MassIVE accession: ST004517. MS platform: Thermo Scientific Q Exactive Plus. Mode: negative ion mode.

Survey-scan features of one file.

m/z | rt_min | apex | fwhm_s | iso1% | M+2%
554.345 | 13.60 | 1.2e5 | 5 | - | -
523.364 | 13.60 | 9.9e4 | 5 | 41 | -
542.051 | 13.60 | 8.9e4 | 2 | - | -
366.265 | 13.61 | 1.0e6 | 3 | 22 | -
352.211 | 13.61 | 9.7e5 | 3 | 18 | -
369.240 | 13.61 | 6.1e5 | 3 | 22 | -
764.191 | 13.61 | 5.2e5 | 3 | 27 | -
391.222 | 13.61 | 3.9e5 | 3 | 20 | -
555.438 | 13.61 | 3.3e5 | 3 | 29 | -
298.203 | 13.61 | 2.9e5 | 3 | 18 | -
742.148 | 13.61 | 2.4e5 | 3 | 23 | -
569.454 | 13.61 | 1.8e5 | 2 | 33 | -
405.276 | 13.61 | 1.8e5 | 3 | 21 | -
420.198 | 13.61 | 1.6e5 | 4 | 15 | -
577.420 | 13.61 | 1.3e5 | 3 | 37 | -
369.201 | 13.61 | 9.5e4 | 3 | - | -
955.252 | 13.61 | 9.2e4 | 3 | - | -
430.154 | 13.61 | 8.8e4 | 4 | - | -
285.243 | 13.63 | 3.4e5 | 3 | - | -
351.254 | 13.64 | 4.5e5 | 3 | 24 | -
828.205 | 13.64 | 4.2e5 | 4 | 29 | 5
466.294 | 13.64 | 2.9e5 | 3 | 23 | -
806.184 | 13.64 | 2.4e5 | 3 | 25 | -
234.150 | 13.64 | 2.0e5 | 3 | - | -
709.039 | 13.64 | 1.1e5 | 5 | 18 | 67
223.182 | 13.64 | 1.0e5 | 2 | - | -
479.338 | 13.64 | 9.0e4 | 3 | - | -
789.193 | 13.64 | 7.6e5 | 4 | 27 | 5
505.302 | 13.64 | 3.8e5 | 2 | 29 | -
853.232 | 13.67 | 5.1e5 | 4 | 29 | 5
892.245 | 13.67 | 2.9e5 | 3 | 32 | 6
870.223 | 13.67 | 1.8e5 | 2 | 27 | -
462.299 | 13.67 | 1.7e5 | 3 | 22 | -
499.310 | 13.67 | 5.6e5 | 7 | 30 | 4
537.328 | 13.67 | 3.4e5 | 3 | 30 | -
146.939 | 13.67 | 2.8e5 | 32 | - | -
495.309 | 13.67 | 1.5e5 | 30 | - | -
571.289 | 13.68 | 6.7e5 | 7 | 29 | -
271.227 | 13.68 | 1.5e5 | 3 | 16 | -
269.213 | 13.68 | 1.2e5 | 3 | - | -
